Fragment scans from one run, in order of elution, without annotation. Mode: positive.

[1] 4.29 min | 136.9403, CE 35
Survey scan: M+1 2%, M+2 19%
```text
110.0350 (int. 999)
119.0356 (int. 668)
81.0702 (int. 473)
94.0402 (int. 452)
97.1130 (int. 281)
```

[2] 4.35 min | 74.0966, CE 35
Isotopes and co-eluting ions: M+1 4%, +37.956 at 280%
```text
74.0968 (int. 999)
69.1757 (int. 40)
58.3930 (int. 39)
63.1436 (int. 35)
67.1962 (int. 33)
53.4327 (int. 32)
```

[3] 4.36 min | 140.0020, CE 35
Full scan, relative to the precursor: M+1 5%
```text
69.0337 (int. 999)
55.8656 (int. 782)
96.6599 (int. 722)
69.0645 (int. 718)
```

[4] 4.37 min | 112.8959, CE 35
```text
112.8962 (int. 999)
95.0243 (int. 630)
69.0450 (int. 333)
104.8499 (int. 214)
68.0134 (int. 209)
```

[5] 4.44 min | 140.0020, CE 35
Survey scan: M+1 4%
```text
69.0337 (int. 999)
72.9361 (int. 547)
110.9943 (int. 536)
62.0004 (int. 489)
```

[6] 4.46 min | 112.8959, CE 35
```text
112.8959 (int. 999)
95.0244 (int. 308)
```

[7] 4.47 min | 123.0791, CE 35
```text
82.0528 (int. 999)
80.0497 (int. 684)
68.9059 (int. 334)
69.0982 (int. 333)
68.9704 (int. 322)
```

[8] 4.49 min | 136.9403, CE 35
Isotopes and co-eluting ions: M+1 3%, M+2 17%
```text
119.0356 (int. 999)
94.0404 (int. 880)
81.0702 (int. 769)
110.0351 (int. 733)
55.0295 (int. 506)
95.0858 (int. 504)
96.9926 (int. 492)
127.9818 (int. 386)
54.0502 (int. 376)
78.9848 (int. 372)
```

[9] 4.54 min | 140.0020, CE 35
```text
103.8260 (int. 999)
123.1425 (int. 982)
61.9182 (int. 975)
53.3625 (int. 972)
65.1198 (int. 944)
90.4999 (int. 933)
50.2103 (int. 908)
52.2422 (int. 892)
56.7828 (int. 881)
```

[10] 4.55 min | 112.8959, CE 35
```text
112.8962 (int. 999)
104.9468 (int. 172)
80.0060 (int. 170)
79.0586 (int. 150)
54.0435 (int. 148)
```

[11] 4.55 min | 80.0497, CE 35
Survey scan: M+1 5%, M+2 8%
```text
80.0499 (int. 999)
53.0389 (int. 90)
```

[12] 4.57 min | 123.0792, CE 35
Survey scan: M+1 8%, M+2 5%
```text
80.0498 (int. 999)
82.0527 (int. 607)
57.0306 (int. 542)
119.0595 (int. 524)
```

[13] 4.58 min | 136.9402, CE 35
```text
119.0354 (int. 999)
81.0701 (int. 786)
110.0352 (int. 528)
```

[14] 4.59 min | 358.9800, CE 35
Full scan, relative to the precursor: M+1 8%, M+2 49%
```text
116.0534 (int. 999)
358.9815 (int. 640)
88.0220 (int. 500)
229.9738 (int. 205)
59.9905 (int. 143)
61.0135 (int. 106)
79.0712 (int. 98)
141.1227 (int. 96)
163.9187 (int. 95)
154.8182 (int. 92)
```

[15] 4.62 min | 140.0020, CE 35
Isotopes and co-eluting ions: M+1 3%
```text
69.0338 (int. 999)
137.0043 (int. 828)
51.0004 (int. 765)
86.0470 (int. 716)
```

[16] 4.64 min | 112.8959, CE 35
```text
112.8962 (int. 999)
92.0832 (int. 208)
70.0657 (int. 201)
```

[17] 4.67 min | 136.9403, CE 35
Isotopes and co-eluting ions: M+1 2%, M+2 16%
```text
119.0355 (int. 999)
81.0701 (int. 534)
110.0355 (int. 503)
65.9611 (int. 491)
67.0544 (int. 449)
92.0245 (int. 402)
```

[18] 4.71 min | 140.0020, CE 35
```text
114.6541 (int. 999)
55.5781 (int. 954)
69.6878 (int. 950)
73.9361 (int. 895)
72.2444 (int. 867)
112.6525 (int. 863)
95.6811 (int. 861)
73.9060 (int. 858)
60.4597 (int. 857)
103.1889 (int. 844)
```

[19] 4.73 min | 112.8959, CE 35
```text
112.8961 (int. 999)
87.8070 (int. 345)
51.5579 (int. 314)
83.3037 (int. 301)
101.7467 (int. 300)
70.8471 (int. 283)
70.8430 (int. 279)
100.6718 (int. 275)
```

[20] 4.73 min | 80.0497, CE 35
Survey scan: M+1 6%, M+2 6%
```text
80.0499 (int. 999)
53.0389 (int. 88)
```

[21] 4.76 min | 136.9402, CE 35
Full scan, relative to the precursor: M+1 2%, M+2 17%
```text
119.0355 (int. 999)
110.0351 (int. 779)
81.0701 (int. 666)
103.8586 (int. 327)
57.9328 (int. 323)
55.0293 (int. 306)
```

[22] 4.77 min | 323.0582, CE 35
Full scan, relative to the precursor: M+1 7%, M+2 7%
```text
323.0603 (int. 999)
89.0602 (int. 323)
112.8963 (int. 320)
190.0126 (int. 168)
264.1192 (int. 152)
296.6767 (int. 132)
302.9592 (int. 130)
197.8277 (int. 124)
```

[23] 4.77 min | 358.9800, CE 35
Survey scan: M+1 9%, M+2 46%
```text
116.0534 (int. 999)
358.9811 (int. 486)
88.0220 (int. 458)
229.9735 (int. 187)
150.0061 (int. 108)
59.9905 (int. 90)
126.1292 (int. 73)
150.0237 (int. 71)
98.0690 (int. 64)
149.9961 (int. 64)
```

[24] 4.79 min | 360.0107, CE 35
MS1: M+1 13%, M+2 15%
```text
360.0119 (int. 999)
201.1239 (int. 302)
116.0531 (int. 298)
227.9695 (int. 196)
86.0969 (int. 166)
302.9218 (int. 159)
177.9124 (int. 146)
53.0070 (int. 132)
88.0218 (int. 129)
```

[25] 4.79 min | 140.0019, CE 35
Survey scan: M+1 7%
```text
69.0338 (int. 999)
53.4685 (int. 674)
```

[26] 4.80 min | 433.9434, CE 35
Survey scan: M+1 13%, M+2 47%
```text
360.0118 (int. 999)
275.8605 (int. 82)
371.0089 (int. 78)
110.9017 (int. 74)
103.0699 (int. 70)
59.0606 (int. 66)
238.0005 (int. 65)
```

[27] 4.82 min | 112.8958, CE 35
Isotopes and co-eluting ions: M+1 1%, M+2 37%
```text
112.8959 (int. 999)
86.1558 (int. 569)
75.7600 (int. 526)
```

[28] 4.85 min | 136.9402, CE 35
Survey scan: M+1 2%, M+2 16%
```text
119.0356 (int. 999)
81.0702 (int. 693)
55.0294 (int. 478)
94.0404 (int. 429)
51.0267 (int. 376)
109.9948 (int. 375)
65.9836 (int. 359)
60.9593 (int. 348)
```

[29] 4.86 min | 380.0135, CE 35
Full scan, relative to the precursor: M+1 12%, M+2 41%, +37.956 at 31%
```text
322.0561 (int. 999)
344.0381 (int. 303)
96.9220 (int. 203)
174.0391 (int. 169)
143.8730 (int. 148)
226.0126 (int. 145)
259.9892 (int. 135)
127.9070 (int. 119)
111.0889 (int. 111)
```

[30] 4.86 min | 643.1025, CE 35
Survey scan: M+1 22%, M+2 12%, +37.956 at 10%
```text
360.0120 (int. 999)
227.9685 (int. 24)
312.3276 (int. 21)
238.0652 (int. 21)
121.1559 (int. 21)
262.2342 (int. 20)
```

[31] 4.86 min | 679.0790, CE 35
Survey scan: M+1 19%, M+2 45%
```text
360.0120 (int. 999)
112.8962 (int. 394)
322.0560 (int. 354)
262.2990 (int. 21)
470.8867 (int. 20)
278.8075 (int. 20)
```

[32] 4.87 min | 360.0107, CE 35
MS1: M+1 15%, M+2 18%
```text
360.0114 (int. 999)
88.1067 (int. 177)
201.1239 (int. 174)
116.0533 (int. 153)
232.7770 (int. 148)
163.0762 (int. 129)
```

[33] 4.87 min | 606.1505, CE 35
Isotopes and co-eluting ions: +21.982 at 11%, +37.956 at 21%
```text
322.0559 (int. 999)
323.0592 (int. 560)
190.0131 (int. 46)
324.0551 (int. 37)
510.4223 (int. 22)
114.8932 (int. 21)
314.0290 (int. 20)
```

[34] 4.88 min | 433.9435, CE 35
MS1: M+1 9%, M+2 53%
```text
360.0117 (int. 999)
59.0606 (int. 216)
293.1405 (int. 80)
155.8445 (int. 79)
79.9195 (int. 78)
88.1167 (int. 74)
120.0893 (int. 73)
56.9248 (int. 64)
```

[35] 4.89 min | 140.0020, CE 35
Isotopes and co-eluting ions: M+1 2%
```text
69.0338 (int. 999)
120.9130 (int. 992)
54.0445 (int. 896)
58.0341 (int. 894)
72.9047 (int. 803)
```

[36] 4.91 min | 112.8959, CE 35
```text
112.8959 (int. 999)
73.0962 (int. 402)
57.9529 (int. 377)
71.0801 (int. 342)
81.9127 (int. 341)
```

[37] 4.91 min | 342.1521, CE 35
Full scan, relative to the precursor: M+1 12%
```text
59.0607 (int. 999)
152.0572 (int. 834)
284.0987 (int. 51)
100.9289 (int. 35)
99.0091 (int. 35)
102.8920 (int. 33)
136.1733 (int. 32)
150.1715 (int. 32)
74.0519 (int. 29)
68.9439 (int. 29)
```

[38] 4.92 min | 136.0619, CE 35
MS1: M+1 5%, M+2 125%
```text
136.0623 (int. 999)
119.0356 (int. 180)
```

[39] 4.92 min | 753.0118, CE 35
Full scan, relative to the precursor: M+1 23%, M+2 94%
```text
322.0561 (int. 999)
360.0121 (int. 576)
433.9448 (int. 275)
681.0592 (int. 183)
112.8960 (int. 94)
424.0831 (int. 37)
492.4473 (int. 34)
185.1357 (int. 33)
395.2748 (int. 32)
99.0992 (int. 32)
```

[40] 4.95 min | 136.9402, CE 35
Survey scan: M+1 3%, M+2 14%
```text
119.0356 (int. 999)
94.0402 (int. 548)
81.0703 (int. 527)
110.0351 (int. 457)
60.9997 (int. 317)
```

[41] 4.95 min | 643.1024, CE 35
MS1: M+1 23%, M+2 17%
```text
360.0121 (int. 999)
227.9687 (int. 24)
```

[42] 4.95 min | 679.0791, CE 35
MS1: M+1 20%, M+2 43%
```text
360.0119 (int. 999)
112.8962 (int. 416)
322.0559 (int. 335)
227.9689 (int. 30)
362.7845 (int. 21)
```

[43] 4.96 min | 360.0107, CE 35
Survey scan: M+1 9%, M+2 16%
```text
360.0116 (int. 999)
116.0534 (int. 187)
105.0339 (int. 183)
227.9691 (int. 155)
114.8973 (int. 117)
74.9923 (int. 115)
88.0217 (int. 113)
73.0222 (int. 102)
71.0441 (int. 95)
```

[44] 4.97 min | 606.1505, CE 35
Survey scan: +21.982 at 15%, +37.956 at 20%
```text
322.0560 (int. 999)
323.0592 (int. 559)
190.0130 (int. 44)
324.0553 (int. 38)
288.8377 (int. 25)
360.0140 (int. 24)
532.9296 (int. 23)
338.9854 (int. 22)
122.1495 (int. 21)
```

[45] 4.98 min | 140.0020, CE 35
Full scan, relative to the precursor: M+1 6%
```text
69.0338 (int. 999)
55.2348 (int. 767)
122.6284 (int. 754)
67.4575 (int. 716)
54.3333 (int. 668)
80.3717 (int. 652)
57.7033 (int. 650)
117.8495 (int. 640)
94.0985 (int. 614)
66.7511 (int. 598)
```

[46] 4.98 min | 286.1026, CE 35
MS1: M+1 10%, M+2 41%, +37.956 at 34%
```text
152.0573 (int. 999)
153.0607 (int. 408)
154.0634 (int. 160)
153.0542 (int. 92)
135.0306 (int. 46)
156.0520 (int. 37)
110.0352 (int. 29)
114.1061 (int. 27)
69.0543 (int. 27)
244.2578 (int. 27)
```

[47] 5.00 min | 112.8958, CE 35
```text
112.8960 (int. 999)
59.0141 (int. 411)
67.0786 (int. 393)
97.9077 (int. 375)
```

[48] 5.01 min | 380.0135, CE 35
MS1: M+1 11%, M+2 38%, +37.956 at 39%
```text
322.0565 (int. 999)
344.0378 (int. 364)
96.9225 (int. 254)
306.0828 (int. 238)
174.0392 (int. 195)
112.8964 (int. 192)
348.7486 (int. 144)
57.0840 (int. 137)
124.8716 (int. 135)
51.0191 (int. 120)
```

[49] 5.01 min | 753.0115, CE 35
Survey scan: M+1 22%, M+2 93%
```text
322.0561 (int. 999)
360.0123 (int. 525)
433.9447 (int. 294)
681.0611 (int. 133)
112.8961 (int. 117)
446.1387 (int. 58)
530.2477 (int. 55)
217.1913 (int. 50)
343.3212 (int. 46)
100.0663 (int. 46)
```

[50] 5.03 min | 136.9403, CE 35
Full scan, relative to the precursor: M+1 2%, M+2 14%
```text
119.0356 (int. 999)
81.0702 (int. 807)
110.0356 (int. 742)
94.0402 (int. 462)
82.0404 (int. 411)
95.0859 (int. 387)
133.8254 (int. 387)
75.0396 (int. 348)
```

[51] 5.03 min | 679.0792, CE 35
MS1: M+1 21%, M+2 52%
```text
360.0123 (int. 999)
112.8962 (int. 490)
322.0564 (int. 287)
114.8935 (int. 85)
227.9693 (int. 63)
87.8882 (int. 58)
115.1368 (int. 56)
232.2941 (int. 55)
237.8139 (int. 54)
547.5841 (int. 53)
```

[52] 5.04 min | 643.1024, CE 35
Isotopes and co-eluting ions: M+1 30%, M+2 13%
```text
360.0117 (int. 999)
116.1265 (int. 92)
295.1881 (int. 82)
73.8863 (int. 78)
271.9750 (int. 78)
143.0285 (int. 73)
159.1733 (int. 72)
79.8715 (int. 65)
```

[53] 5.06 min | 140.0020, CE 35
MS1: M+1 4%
```text
69.0338 (int. 999)
125.3655 (int. 497)
79.8408 (int. 420)
63.6468 (int. 419)
54.4341 (int. 413)
```

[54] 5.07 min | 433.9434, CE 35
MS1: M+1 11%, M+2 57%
```text
360.0122 (int. 999)
59.0606 (int. 365)
112.8961 (int. 302)
120.0893 (int. 138)
166.1259 (int. 133)
114.8937 (int. 131)
104.0358 (int. 121)
88.0919 (int. 113)
144.0421 (int. 113)
```

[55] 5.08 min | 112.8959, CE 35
```text
112.8959 (int. 999)
69.9344 (int. 286)
77.0415 (int. 266)
56.0880 (int. 246)
```

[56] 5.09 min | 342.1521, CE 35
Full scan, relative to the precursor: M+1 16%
```text
59.0607 (int. 999)
112.8960 (int. 840)
152.0574 (int. 721)
328.0052 (int. 272)
165.0442 (int. 267)
106.1379 (int. 264)
108.9596 (int. 254)
```

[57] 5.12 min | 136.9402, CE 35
```text
119.0355 (int. 999)
81.0702 (int. 545)
110.0349 (int. 312)
53.9636 (int. 221)
```

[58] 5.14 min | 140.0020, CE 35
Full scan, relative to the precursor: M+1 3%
```text
69.0337 (int. 999)
58.4471 (int. 610)
133.0299 (int. 605)
62.4696 (int. 479)
78.5353 (int. 460)
```

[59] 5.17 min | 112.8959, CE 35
```text
112.8963 (int. 999)
92.2483 (int. 240)
53.2832 (int. 205)
55.1060 (int. 202)
55.4197 (int. 198)
88.8034 (int. 188)
61.4592 (int. 187)
65.3113 (int. 185)
73.3737 (int. 184)
88.8719 (int. 176)
```

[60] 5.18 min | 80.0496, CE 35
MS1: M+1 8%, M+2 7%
```text
80.0499 (int. 999)
53.0389 (int. 89)
```

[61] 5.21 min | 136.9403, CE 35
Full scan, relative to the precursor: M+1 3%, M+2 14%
```text
119.0357 (int. 999)
81.0702 (int. 766)
110.0351 (int. 451)
58.9463 (int. 446)
85.0912 (int. 379)
50.0539 (int. 378)
107.8890 (int. 369)
120.0390 (int. 368)
```

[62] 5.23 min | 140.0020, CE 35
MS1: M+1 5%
```text
69.0338 (int. 999)
55.1455 (int. 450)
91.8159 (int. 426)
64.4842 (int. 421)
122.4284 (int. 406)
88.6444 (int. 388)
76.5525 (int. 381)
67.6245 (int. 375)
75.2322 (int. 368)
```

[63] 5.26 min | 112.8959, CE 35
```text
113.1078 (int. 999)
112.8964 (int. 554)
112.0507 (int. 109)
```

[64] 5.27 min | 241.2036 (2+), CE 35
```text
58.0655 (int. 999)
98.9758 (int. 708)
342.2652 (int. 368)
81.0703 (int. 315)
116.9865 (int. 263)
241.2046 (int. 229)
123.1172 (int. 178)
177.0075 (int. 140)
140.0021 (int. 92)
84.0809 (int. 84)
```

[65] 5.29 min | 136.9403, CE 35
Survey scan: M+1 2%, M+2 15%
```text
119.0355 (int. 999)
110.0352 (int. 637)
94.0402 (int. 395)
81.0702 (int. 353)
77.9120 (int. 272)
```

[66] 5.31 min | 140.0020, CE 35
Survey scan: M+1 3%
```text
69.0337 (int. 999)
59.9403 (int. 583)
124.1277 (int. 575)
75.1093 (int. 541)
```

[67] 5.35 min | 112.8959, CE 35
```text
112.8961 (int. 999)
57.0680 (int. 203)
54.9385 (int. 198)
```

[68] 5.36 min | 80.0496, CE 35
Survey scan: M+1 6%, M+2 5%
```text
80.0499 (int. 999)
53.0390 (int. 70)
```

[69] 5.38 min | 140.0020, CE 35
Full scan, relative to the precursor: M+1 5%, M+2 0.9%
```text
98.9845 (int. 999)
69.0338 (int. 589)
55.9972 (int. 203)
```

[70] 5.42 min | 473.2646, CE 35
```text
59.0608 (int. 999)
322.9708 (int. 916)
230.9227 (int. 187)
112.8961 (int. 145)
324.9679 (int. 113)
114.8935 (int. 86)
317.3239 (int. 67)
459.3795 (int. 62)
75.8808 (int. 61)
90.1103 (int. 54)
```

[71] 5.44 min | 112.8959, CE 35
```text
112.8961 (int. 999)
69.0914 (int. 306)
68.0011 (int. 238)
```

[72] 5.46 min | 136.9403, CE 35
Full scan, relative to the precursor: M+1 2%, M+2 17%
```text
119.0356 (int. 999)
81.0702 (int. 810)
110.0353 (int. 705)
94.0403 (int. 630)
```

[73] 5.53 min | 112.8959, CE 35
```text
112.8964 (int. 999)
52.9976 (int. 189)
62.9365 (int. 163)
```

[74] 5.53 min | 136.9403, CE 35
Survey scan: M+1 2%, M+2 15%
```text
91.0545 (int. 999)
81.0702 (int. 980)
95.0859 (int. 915)
119.0355 (int. 635)
```

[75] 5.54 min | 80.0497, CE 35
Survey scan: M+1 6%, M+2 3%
```text
80.0499 (int. 999)
53.0389 (int. 73)
```

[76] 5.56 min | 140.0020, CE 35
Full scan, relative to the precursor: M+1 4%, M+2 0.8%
```text
98.9843 (int. 999)
69.0338 (int. 484)
87.1430 (int. 390)
107.5266 (int. 337)
66.7283 (int. 333)
62.6272 (int. 309)
115.1663 (int. 305)
90.1476 (int. 302)
55.3126 (int. 297)
```

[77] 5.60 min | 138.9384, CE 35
```text
69.0339 (int. 999)
71.9391 (int. 591)
121.0401 (int. 575)
93.0448 (int. 508)
94.0654 (int. 490)
109.9084 (int. 437)
70.9390 (int. 415)
56.0135 (int. 409)
117.1034 (int. 382)
57.9328 (int. 369)
```

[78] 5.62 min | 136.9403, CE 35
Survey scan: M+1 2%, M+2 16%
```text
91.0545 (int. 999)
81.0702 (int. 541)
94.0402 (int. 349)
119.0357 (int. 342)
```

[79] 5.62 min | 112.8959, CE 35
```text
112.8960 (int. 999)
73.3530 (int. 333)
63.0501 (int. 312)
57.5607 (int. 297)
86.7539 (int. 286)
60.3755 (int. 281)
53.1425 (int. 269)
```

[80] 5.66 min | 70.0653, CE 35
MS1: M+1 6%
```text
70.0656 (int. 999)
68.3828 (int. 90)
53.2806 (int. 80)
```

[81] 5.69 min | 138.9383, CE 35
```text
69.0338 (int. 999)
94.9299 (int. 697)
121.0403 (int. 345)
```

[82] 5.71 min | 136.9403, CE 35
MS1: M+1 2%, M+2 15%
```text
81.0702 (int. 999)
110.0352 (int. 498)
127.8366 (int. 413)
65.0389 (int. 380)
109.1129 (int. 378)
91.0597 (int. 337)
```

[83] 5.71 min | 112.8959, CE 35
```text
112.8964 (int. 999)
84.0811 (int. 231)
69.8829 (int. 208)
71.0222 (int. 196)
88.0340 (int. 193)
56.0659 (int. 180)
```

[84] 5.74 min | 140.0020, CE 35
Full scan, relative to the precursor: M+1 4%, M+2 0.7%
```text
69.0338 (int. 999)
98.9846 (int. 915)
53.6209 (int. 617)
51.0325 (int. 582)
53.1154 (int. 570)
77.2604 (int. 542)
61.5114 (int. 538)
98.2251 (int. 521)
66.3264 (int. 468)
```

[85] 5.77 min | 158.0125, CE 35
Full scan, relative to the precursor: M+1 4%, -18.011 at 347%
```text
70.0654 (int. 999)
58.0654 (int. 895)
123.9366 (int. 651)
147.8865 (int. 583)
70.8830 (int. 576)
77.8944 (int. 574)
93.9720 (int. 567)
116.0708 (int. 566)
```

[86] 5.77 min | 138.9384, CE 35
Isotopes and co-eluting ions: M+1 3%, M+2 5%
```text
69.0337 (int. 999)
121.0399 (int. 869)
94.9299 (int. 508)
52.0070 (int. 350)
57.0016 (int. 345)
68.9892 (int. 322)
```

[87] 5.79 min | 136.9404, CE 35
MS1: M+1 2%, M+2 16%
```text
81.0701 (int. 999)
119.0356 (int. 639)
95.0858 (int. 418)
50.9317 (int. 402)
108.1165 (int. 311)
```

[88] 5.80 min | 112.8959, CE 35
```text
112.8962 (int. 999)
61.8945 (int. 217)
63.0473 (int. 211)
56.0498 (int. 195)
```

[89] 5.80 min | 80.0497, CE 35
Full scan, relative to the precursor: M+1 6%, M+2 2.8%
```text
80.0499 (int. 999)
53.0389 (int. 73)
```

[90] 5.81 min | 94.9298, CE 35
```text
53.9977 (int. 999)
94.9299 (int. 745)
78.9558 (int. 437)
```

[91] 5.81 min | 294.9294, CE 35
```text
270.8668 (int. 999)
98.9049 (int. 918)
98.8628 (int. 917)
57.9340 (int. 887)
76.0868 (int. 873)
82.0672 (int. 853)
63.9898 (int. 841)
```

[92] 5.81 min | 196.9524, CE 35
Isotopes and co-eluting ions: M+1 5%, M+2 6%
```text
149.9935 (int. 999)
150.0021 (int. 845)
118.1052 (int. 524)
172.1178 (int. 517)
151.1068 (int. 480)
102.9543 (int. 471)
58.9825 (int. 445)
```

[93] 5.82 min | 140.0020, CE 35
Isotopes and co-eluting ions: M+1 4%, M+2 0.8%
```text
69.0338 (int. 999)
108.1618 (int. 609)
95.5638 (int. 554)
64.8769 (int. 538)
55.5868 (int. 505)
60.7740 (int. 502)
55.8832 (int. 501)
99.4849 (int. 484)
95.9024 (int. 471)
```

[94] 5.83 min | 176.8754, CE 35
```text
176.8757 (int. 999)
118.0865 (int. 406)
74.0603 (int. 244)
139.8607 (int. 192)
```

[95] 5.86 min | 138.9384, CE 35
```text
69.0337 (int. 999)
94.9298 (int. 611)
121.0402 (int. 473)
58.0336 (int. 249)
```

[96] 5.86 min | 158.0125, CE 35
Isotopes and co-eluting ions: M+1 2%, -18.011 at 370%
```text
58.0653 (int. 999)
148.0285 (int. 733)
```

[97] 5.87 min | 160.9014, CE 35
```text
160.9017 (int. 999)
133.2647 (int. 579)
72.0811 (int. 491)
59.3046 (int. 444)
79.3401 (int. 431)
106.6581 (int. 427)
108.6621 (int. 424)
92.6004 (int. 399)
79.5762 (int. 391)
63.6416 (int. 388)
```

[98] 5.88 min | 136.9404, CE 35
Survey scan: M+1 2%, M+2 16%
```text
119.0355 (int. 999)
81.0702 (int. 971)
73.0128 (int. 720)
97.0106 (int. 658)
```

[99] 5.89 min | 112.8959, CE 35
```text
112.8962 (int. 999)
59.5082 (int. 201)
57.3014 (int. 179)
```

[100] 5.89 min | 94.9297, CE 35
```text
94.9299 (int. 999)
74.9913 (int. 718)
53.9977 (int. 620)
58.0685 (int. 604)
68.9345 (int. 569)
```

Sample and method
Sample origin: Vibrio cholerae
MS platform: Thermo Fusion Orbitrap
Run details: material: bacterial cells; strain: N16961 background; method: hilic pos
Project: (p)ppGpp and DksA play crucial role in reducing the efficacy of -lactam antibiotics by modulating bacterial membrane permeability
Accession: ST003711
